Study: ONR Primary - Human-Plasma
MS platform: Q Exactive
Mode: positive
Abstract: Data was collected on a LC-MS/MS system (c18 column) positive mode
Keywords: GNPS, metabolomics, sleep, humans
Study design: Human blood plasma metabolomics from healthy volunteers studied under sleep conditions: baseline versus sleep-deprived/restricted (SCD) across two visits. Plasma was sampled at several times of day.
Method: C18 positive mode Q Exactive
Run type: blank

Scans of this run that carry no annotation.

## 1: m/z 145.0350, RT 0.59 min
84.9598:15 97.0075:11 102.9701:3 121.9659:5 122.0191:100

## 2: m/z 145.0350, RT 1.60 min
84.9597:16 97.0077:12 102.9702:5 121.9659:3 122.0191:100

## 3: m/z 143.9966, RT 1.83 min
84.9597:100 97.0075:21 102.0127:5 102.9476:2 102.9702:24 120.0235:46 120.9805:14 121.9663:8 122.0191:76

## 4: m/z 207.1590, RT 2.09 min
80.9480:3 84.9597:100 102.9699:19 115.9642:6 120.9805:6 123.0204:3 125.9860:18 143.9967:34 149.0597:12

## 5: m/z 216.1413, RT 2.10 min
74.0965:4 80.9479:5 92.0525:17 92.9000:6 121.0284:4 122.0631:4 133.9266:36 149.1073:4 151.9375:97 169.9483:8 176.1469:7 216.1413:100

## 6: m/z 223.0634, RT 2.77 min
61.7854:79 88.1957:81 91.4024:85 103.8081:88 179.9091:100 223.0642:94

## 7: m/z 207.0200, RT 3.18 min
115.9640:100 116.9718:3 133.9747:38 156.9908:4 165.9911:8 184.0013:14 194.1982:3

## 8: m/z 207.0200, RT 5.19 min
115.9640:100 116.9718:4 133.9745:37 156.9905:6 165.9909:6 184.0018:11

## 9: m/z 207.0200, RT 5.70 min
115.9640:100 116.9719:6 133.9746:36 156.9908:3 165.9909:5 184.0010:11

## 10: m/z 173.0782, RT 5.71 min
56.9856:5 90.9032:9 91.9102:8 149.9402:13 173.0788:100

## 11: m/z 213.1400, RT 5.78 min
60.0448:1 83.0859:1 88.0757:1 90.9032:5 91.0543:1 95.0160:1 110.0962:2 111.0802:2 112.0753:1 129.0478:27 131.0268:7 131.9298:16 145.0428:40 146.0592:1 147.0222:1 149.9404:48 154.0867:1 167.9512:4 172.9563:2 179.0999:7 195.1312:24 197.1106:11 213.1418:100

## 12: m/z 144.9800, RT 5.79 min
62.9294:23 103.9555:11 121.9660:100 144.9820:3

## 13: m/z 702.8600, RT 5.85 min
90.9765:56 145.1131:2 158.9640:61 226.9514:100 226.9731:4 276.8126:3 362.9260:11 373.8077:2 434.5321:2 575.8902:2

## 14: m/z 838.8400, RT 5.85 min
90.9765:40 91.9133:4 125.1010:4 158.9639:51 226.9518:100 237.1098:4 279.8579:5 362.9261:8 430.9156:7 554.8203:4 558.2948:4 605.6531:4 776.1101:5 784.0034:5

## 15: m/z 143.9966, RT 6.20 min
56.9652:7 60.9580:7 61.9281:7 62.9294:18 70.0128:5 79.0180:51 84.9597:54 88.0231:36 97.0076:11 102.9701:15 103.9554:10 116.9722:4 118.9672:3 119.9682:2 120.0235:20 120.9649:34 120.9806:7 121.9660:100 122.0191:66

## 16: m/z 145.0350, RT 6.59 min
62.9294:4 84.9597:6 97.0075:10 104.0086:2 121.9660:15 122.0191:100

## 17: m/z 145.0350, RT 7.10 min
84.9598:18 97.0076:10 102.9700:4 121.9662:6 122.0191:100

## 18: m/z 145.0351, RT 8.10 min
84.9597:17 97.0075:10 102.9701:5 121.9660:4 122.0191:100

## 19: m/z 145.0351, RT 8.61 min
84.9597:19 97.0075:10 102.9702:5 121.9660:3 122.0191:100

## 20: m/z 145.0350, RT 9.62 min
84.9597:15 97.0075:11 102.9702:4 120.9806:3 121.9660:5 122.0191:100

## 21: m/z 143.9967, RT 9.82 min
84.9597:100 97.0075:19 102.0131:2 102.9701:26 120.0235:49 120.9808:13 121.9659:6 122.0191:69

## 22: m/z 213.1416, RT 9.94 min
50.9498:3 88.0373:3 88.0756:15 90.9035:13 103.0180:3 129.0476:8 131.0273:6 131.9299:37 141.0002:4 145.0426:21 149.9403:100 172.9575:4 179.0997:5 213.1414:39

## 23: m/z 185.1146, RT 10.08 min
84.9597:100 102.9699:23 120.9809:9 143.9970:12 162.0071:29 163.1150:8 185.1149:96

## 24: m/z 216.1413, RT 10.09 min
62.0238:4 80.9478:7 92.0525:9 92.9002:10 133.9265:35 151.9373:94 157.0264:9 169.9475:6 174.9527:6 176.1460:10 198.1847:18 199.1064:6 216.1413:100

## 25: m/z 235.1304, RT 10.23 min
54.0169:6 193.9294:12 221.1880:8 235.1300:100

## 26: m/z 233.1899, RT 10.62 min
57.0702:12 112.8865:7 129.9312:7 150.9354:12 162.0545:7 166.1797:6 168.9458:100 233.1900:82

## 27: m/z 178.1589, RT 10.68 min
55.9456:2 70.9420:3 84.9380:2 88.0214:8 96.9378:3 102.9481:11 111.9680:4 119.9508:2 140.9511:3 142.1657:2 142.9670:4 147.9700:2 155.9334:4 155.9744:26 178.1588:100

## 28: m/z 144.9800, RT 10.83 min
62.9294:21 103.9555:12 121.9660:100

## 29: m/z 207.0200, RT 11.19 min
115.9640:100 116.9719:6 133.9746:29 156.9904:5 165.9908:5 184.0011:12

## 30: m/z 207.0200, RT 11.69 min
115.9641:100 116.9714:5 133.9746:35 156.9902:4 165.9909:6 184.0013:11
